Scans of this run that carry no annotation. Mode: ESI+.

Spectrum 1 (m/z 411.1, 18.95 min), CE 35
[
185.0;0.40
203.1;0.32
205.1;0.12
231.0;0.30
249.1;1.00
367.2;0.15
393.2;0.13
]

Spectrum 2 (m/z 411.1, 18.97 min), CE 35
[
185.1;0.37
203.1;0.37
205.0;0.11
231.0;0.31
249.1;1.00
367.2;0.15
393.1;0.12
]

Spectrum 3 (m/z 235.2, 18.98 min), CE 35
[
86.1;1.00
]

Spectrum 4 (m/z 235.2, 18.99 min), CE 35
[
86.1;1.00
]

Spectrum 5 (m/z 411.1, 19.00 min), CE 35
[
185.1;0.36
203.0;0.32
205.1;0.11
231.0;0.30
249.1;1.00
367.1;0.15
393.1;0.11
]

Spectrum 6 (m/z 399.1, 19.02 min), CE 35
[
185.1;0.17
193.2;0.10
203.0;0.29
219.2;0.74
237.2;0.25
355.2;0.14
381.1;1.00
]

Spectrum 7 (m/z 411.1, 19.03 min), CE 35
[
185.1;0.35
203.1;0.38
205.1;0.10
231.1;0.29
249.1;1.00
367.1;0.18
393.2;0.11
]

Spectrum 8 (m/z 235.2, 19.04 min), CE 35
[
86.1;1.00
]

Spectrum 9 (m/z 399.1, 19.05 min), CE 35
[
185.1;0.14
193.1;0.10
203.1;0.31
219.1;0.76
237.1;0.29
355.2;0.16
381.2;1.00
]

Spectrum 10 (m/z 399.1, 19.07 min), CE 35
[
185.1;0.15
193.2;0.09
203.1;0.32
219.1;0.74
237.0;0.27
355.3;0.12
381.2;1.00
]

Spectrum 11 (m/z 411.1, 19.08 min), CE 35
[
185.0;0.36
203.1;0.36
205.1;0.10
231.0;0.33
249.0;1.00
367.1;0.16
393.1;0.11
]

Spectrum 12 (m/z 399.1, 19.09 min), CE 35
[
185.1;0.14
193.2;0.08
203.1;0.32
219.1;0.73
237.1;0.28
317.5;0.04
355.2;0.15
381.2;1.00
]

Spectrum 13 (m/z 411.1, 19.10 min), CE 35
[
185.0;0.33
203.1;0.34
205.1;0.10
231.1;0.32
249.1;1.00
367.1;0.18
393.1;0.12
]

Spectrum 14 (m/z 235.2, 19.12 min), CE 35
[
86.1;1.00
]

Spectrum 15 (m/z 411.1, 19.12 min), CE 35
[
185.1;0.39
203.1;0.41
205.1;0.12
231.0;0.34
249.1;1.00
367.2;0.16
393.1;0.13
]

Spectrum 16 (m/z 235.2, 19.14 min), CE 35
[
86.2;1.00
]

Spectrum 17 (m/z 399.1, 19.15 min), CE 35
[
185.1;0.15
193.2;0.09
203.0;0.30
219.1;0.75
237.1;0.29
308.5;0.06
317.4;0.08
355.3;0.13
381.2;1.00
]

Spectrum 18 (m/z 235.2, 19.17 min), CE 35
[
86.1;1.00
]

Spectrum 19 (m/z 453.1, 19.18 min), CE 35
[
139.1;0.06
273.1;0.09
283.1;0.07
291.1;1.00
296.2;0.06
301.1;0.32
312.1;0.04
313.2;0.05
315.2;0.04
319.2;0.07
320.1;0.04
321.2;0.14
357.1;0.05
407.1;0.07
417.1;0.07
435.1;0.14
]

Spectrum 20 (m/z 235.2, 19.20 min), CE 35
[
86.1;1.00
]

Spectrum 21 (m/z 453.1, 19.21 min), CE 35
[
139.1;0.09
165.0;0.05
273.1;0.11
283.1;0.09
291.1;1.00
296.2;0.05
301.1;0.32
312.1;0.04
313.1;0.06
315.1;0.05
321.2;0.08
357.1;0.06
407.1;0.10
417.2;0.05
435.1;0.14
]

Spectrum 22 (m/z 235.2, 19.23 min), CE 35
[
86.1;1.00
]

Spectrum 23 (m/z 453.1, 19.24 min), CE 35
[
139.2;0.08
273.1;0.07
283.1;0.09
291.1;1.00
301.1;0.29
313.2;0.07
315.0;0.05
333.1;0.06
407.1;0.11
417.0;0.09
435.1;0.12
]

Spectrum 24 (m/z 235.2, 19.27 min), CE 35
[
86.1;1.00
]

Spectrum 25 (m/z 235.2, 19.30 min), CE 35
[
86.1;1.00
]

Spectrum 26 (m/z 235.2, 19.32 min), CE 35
[
86.1;1.00
]

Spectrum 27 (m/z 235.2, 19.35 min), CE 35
[
86.1;1.00
]

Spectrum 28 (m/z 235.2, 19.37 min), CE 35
[
86.1;1.00
]

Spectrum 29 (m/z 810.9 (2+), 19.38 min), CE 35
[
308.3;0.04
666.1;0.23
680.0;0.77
680.9;0.10
722.6;0.22
727.8;0.09
736.4;1.00
737.0;0.73
788.1;0.29
793.2;0.10
793.9;0.07
801.6;0.06
994.4;0.05
1065.5;0.12
1066.5;0.06
1164.5;0.28
1165.6;0.15
1166.6;0.04
1221.5;0.11
1222.5;0.06
]

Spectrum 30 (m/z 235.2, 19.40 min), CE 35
[
86.1;1.00
]

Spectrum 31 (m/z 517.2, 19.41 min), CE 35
[
163.1;1.00
307.1;0.06
324.9;0.56
365.1;0.06
381.1;0.13
471.1;0.15
481.3;0.08
489.1;0.07
499.2;0.87
]

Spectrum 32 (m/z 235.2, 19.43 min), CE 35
[
86.1;1.00
]

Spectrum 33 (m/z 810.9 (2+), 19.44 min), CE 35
[
666.1;0.13
680.1;0.47
722.6;0.14
736.6;1.00
737.4;0.08
787.9;0.10
788.5;0.09
793.3;0.06
1065.5;0.07
1066.5;0.05
1164.5;0.18
1165.5;0.10
1221.5;0.08
1222.6;0.04
]

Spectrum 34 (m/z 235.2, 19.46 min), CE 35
[
86.1;1.00
]

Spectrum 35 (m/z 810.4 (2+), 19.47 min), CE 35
[
308.3;0.05
665.9;0.14
666.6;0.13
679.8;0.53
680.5;0.45
722.4;0.14
723.1;0.13
727.7;0.07
736.4;1.00
737.0;0.75
787.9;0.20
788.6;0.15
793.2;0.14
794.0;0.06
801.7;0.07
994.5;0.07
1065.4;0.13
1066.5;0.05
1164.5;0.31
1165.6;0.16
1221.6;0.12
1222.6;0.06
]

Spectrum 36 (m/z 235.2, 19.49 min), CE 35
[
86.1;1.00
]

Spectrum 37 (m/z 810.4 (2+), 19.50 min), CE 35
[
666.1;0.15
680.1;0.52
722.6;0.14
727.7;0.04
736.6;1.00
737.4;0.07
788.1;0.20
793.2;0.08
994.5;0.04
1065.5;0.08
1164.5;0.17
1165.6;0.08
1221.5;0.07
1222.6;0.05
]

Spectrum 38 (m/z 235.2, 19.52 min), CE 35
[
86.1;1.00
]

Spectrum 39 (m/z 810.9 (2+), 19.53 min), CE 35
[
665.9;0.09
666.5;0.06
679.8;0.30
680.5;0.27
722.6;0.16
727.8;0.05
736.6;1.00
737.4;0.09
787.9;0.09
788.5;0.09
793.6;0.08
1065.5;0.08
1164.5;0.18
1165.5;0.09
1221.5;0.07
]

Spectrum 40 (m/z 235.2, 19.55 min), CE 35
[
86.1;1.00
]

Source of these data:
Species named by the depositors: Eucommia ulmoides
Instrument: LTQ-FT (Thermo Fisher Scientific)
Run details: tissue: leaf; organism: Eucommia ulmoides; isolate: KDRI2022_SE33_EU0001
Dataset: Eucommia ulmoides leaf metabolite analysis
